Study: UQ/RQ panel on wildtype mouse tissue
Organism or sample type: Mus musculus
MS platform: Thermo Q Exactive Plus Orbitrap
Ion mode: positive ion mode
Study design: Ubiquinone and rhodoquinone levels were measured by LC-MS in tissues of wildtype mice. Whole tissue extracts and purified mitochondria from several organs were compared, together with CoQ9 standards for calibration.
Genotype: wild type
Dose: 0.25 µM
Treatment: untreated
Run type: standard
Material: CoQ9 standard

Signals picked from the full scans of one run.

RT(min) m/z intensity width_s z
6.22 614.489 2.0e4 28 -
6.22 660.503 1.7e4 13 -
6.23 888.769 3.1e4 5 -
6.23 942.726 2.6e4 9 -
6.25 952.708 3.1e4 10 -
6.25 649.451 3.0e4 4 -
6.25 786.586 2.7e4 22 -
6.25 835.578 2.5e4 5 -
6.25 842.692 2.5e4 4 -
6.25 723.506 2.4e4 58 1
6.25 955.731 2.3e4 6 -
6.25 819.597 2.3e4 21 -
6.25 771.609 2.3e4 20 -
6.25 758.578 2.1e4 31 -
6.25 769.599 2.1e4 14 -
6.25 674.500 2.1e4 54 -
6.25 957.714 2.0e4 18 -
6.25 776.575 1.7e4 12 -
6.26 880.628 2.6e4 6 -
6.26 856.638 2.0e4 6 -
6.26 762.557 1.9e4 16 1
6.26 730.564 1.6e4 25 -
6.27 636.591 3.6e4 17 -
6.28 839.664 3.6e4 32 -
6.28 793.572 2.4e4 12 -
6.28 757.596 2.2e4 6 -
6.28 829.626 2.2e4 7 -
6.28 971.733 1.9e4 11 -
6.28 862.764 1.7e4 13 -
6.29 950.674 2.6e4 7 -
6.29 837.596 2.2e4 2 -
6.29 783.587 2.2e4 7 -
6.29 967.700 2.1e4 14 -
6.29 963.714 2.0e4 4 -
6.29 755.568 1.9e4 15 -
6.29 655.606 1.7e4 34 -
6.30 767.544 2.0e4 20 -
6.31 677.480 2.9e4 16 -
6.31 644.505 2.8e4 4 -
6.31 649.443 2.7e4 8 -
6.31 928.716 2.6e4 6 -
6.31 624.600 2.3e4 9 -
6.31 633.447 2.0e4 6 -
6.31 691.495 2.0e4 26 -
6.31 847.623 1.8e4 7 -
6.31 710.510 1.7e4 51 -
6.31 747.539 1.6e4 4 -
6.33 645.449 2.7e4 2 -
6.33 900.778 1.6e4 17 -
6.34 945.711 4.0e4 10 1
6.34 654.606 3.6e4 34 -
6.34 858.661 3.4e4 10 -
6.34 619.436 3.3e4 79 -
6.34 888.779 3.1e4 6 -
6.34 797.565 3.0e4 13 -
6.34 944.711 2.7e4 4 -
6.34 699.394 2.7e4 20 -
6.34 809.566 2.6e4 6 -
6.34 835.584 2.6e4 12 -
6.34 774.590 2.3e4 3 -
6.34 833.607 2.3e4 5 -
6.34 904.673 2.2e4 9 -
6.34 670.428 2.2e4 10 -
6.34 856.655 2.1e4 13 -
6.34 800.581 2.1e4 6 -
6.34 902.727 2.0e4 7 -
6.34 642.601 2.0e4 22 -
6.34 660.497 2.0e4 7 -
6.34 817.595 2.0e4 11 -
6.34 776.580 2.0e4 7 -
6.34 631.563 1.9e4 6 -
6.34 973.724 1.9e4 11 -
6.34 853.624 1.8e4 6 -
6.34 851.595 1.7e4 5 1
6.35 649.450 2.5e4 10 -
6.39 695.646 1.6e4 13 -
6.41 799.572 3.9e4 10 -
6.41 731.550 2.1e4 25 -
6.41 665.635 1.7e4 9 -
6.42 644.499 3.1e4 12 -
6.42 952.716 2.5e4 9 -
6.43 825.579 2.5e4 24 -
6.43 760.576 2.4e4 34 -
6.44 693.468 2.2e4 33 -
6.45 800.582 1.9e4 4 -
6.46 950.690 2.6e4 9 -
6.46 944.729 2.3e4 8 -
6.46 614.801 2.3e4 6 -
6.46 901.679 2.2e4 4 -
6.46 969.723 1.9e4 6 -
6.46 802.593 1.8e4 13 -
6.46 902.702 1.7e4 3 -
6.47 888.789 2.5e4 3 -
6.47 874.804 2.1e4 6 -
6.47 847.619 1.6e4 10 -
6.48 659.530 2.4e4 48 -
6.48 661.445 2.2e4 15 -
6.48 672.525 1.9e4 4 -
6.48 789.605 1.9e4 10 -
6.49 952.709 2.2e4 7 -
6.49 853.619 1.7e4 6 -
6.51 730.564 1.7e4 3 -
6.52 827.605 2.6e4 4 -
6.52 810.552 2.4e4 42 -
6.52 954.743 2.3e4 5 -
6.52 946.714 1.9e4 4 -
6.52 751.523 1.9e4 20 -
6.52 699.406 1.7e4 15 1
6.52 660.497 1.7e4 12 -
6.54 814.635 1.9e4 2 -
6.56 705.509 1.7e4 44 -
6.59 945.712 3.9e4 4 1
6.59 843.716 3.8e4 30 -
6.59 888.766 3.7e4 4 -
6.59 636.591 3.6e4 16 -
6.59 775.575 3.6e4 38 -
6.59 840.677 3.5e4 9 -
6.59 961.714 3.5e4 36 -
6.59 729.405 3.3e4 17 -
6.59 827.604 3.3e4 4 -
6.59 759.564 3.3e4 35 -
6.59 942.712 3.2e4 11 -
6.59 944.725 3.2e4 10 -
6.59 930.667 3.1e4 10 -
6.59 856.652 3.0e4 13 -
6.59 605.415 3.0e4 57 -
6.59 815.641 2.9e4 9 -
6.59 955.719 2.9e4 29 1
6.59 963.722 2.9e4 6 -
6.59 965.723 2.9e4 13 -
6.59 644.492 2.7e4 6 -
6.59 835.583 2.7e4 29 1
6.59 769.595 2.6e4 39 -
6.59 874.802 2.6e4 5 -
6.59 789.599 2.4e4 2 -
6.59 969.718 2.3e4 18 -
6.59 828.621 2.2e4 15 -
6.59 747.536 2.1e4 6 -
6.59 833.600 2.1e4 12 -
6.59 877.628 2.1e4 5 -
6.59 721.493 2.1e4 11 -
6.59 796.551 1.9e4 5 -
6.59 960.725 1.9e4 15 -
6.59 873.757 1.7e4 6 -
6.60 604.617 2.3e4 5 -
6.61 645.456 3.5e4 17 -
6.61 950.677 3.2e4 6 -
6.61 793.574 3.1e4 14 -
6.61 757.593 3.1e4 34 -
6.61 902.714 3.0e4 20 -
6.61 819.591 2.7e4 6 -
6.61 783.587 2.6e4 4 -
6.61 821.613 2.6e4 34 -
6.61 755.571 2.5e4 34 1
6.61 965.704 2.5e4 14 -
6.61 900.688 2.2e4 23 -
6.61 670.418 2.2e4 18 -
6.61 812.615 2.1e4 15 -
6.61 838.626 2.1e4 6 -
6.61 830.641 2.0e4 10 -
6.61 853.720 1.9e4 9 -
6.61 854.614 1.9e4 10 -
6.61 958.706 1.9e4 7 -
6.61 852.724 1.8e4 15 -
6.61 745.560 1.6e4 12 -
6.62 851.580 2.4e4 3 -
6.63 945.725 4.0e4 7 -
6.63 837.594 4.0e4 12 -
6.63 872.764 4.0e4 74 -
6.63 673.487 3.9e4 46 -
6.63 809.578 3.6e4 18 -
6.63 614.805 2.6e4 26 -
6.63 800.577 2.3e4 26 -
6.63 819.599 2.2e4 4 -
6.63 770.611 2.2e4 12 -
6.63 688.533 2.1e4 42 -
6.63 716.554 2.1e4 23 -
6.63 845.610 1.9e4 8 -
6.63 761.569 1.8e4 13 -
6.64 842.692 3.8e4 27 -
6.64 858.668 3.8e4 34 -
6.64 649.446 3.4e4 28 1
6.64 618.625 3.3e4 36 -
6.64 952.704 3.2e4 17 -
6.64 677.476 3.1e4 84 -
6.64 624.596 3.1e4 33 1
6.64 774.578 2.6e4 25 -
6.64 864.636 2.5e4 18 -
6.64 786.590 2.5e4 10 -
6.64 829.614 2.4e4 11 -
6.64 856.643 2.4e4 4 -
6.64 605.406 2.3e4 8 -
6.64 675.505 2.2e4 34 -
6.64 732.549 2.1e4 38 -
6.64 802.601 2.1e4 19 -
6.64 877.750 2.0e4 6 -
6.64 791.557 2.0e4 28 -
6.64 970.729 1.9e4 16 -
6.64 733.542 1.8e4 19 -
6.64 834.743 1.6e4 31 -
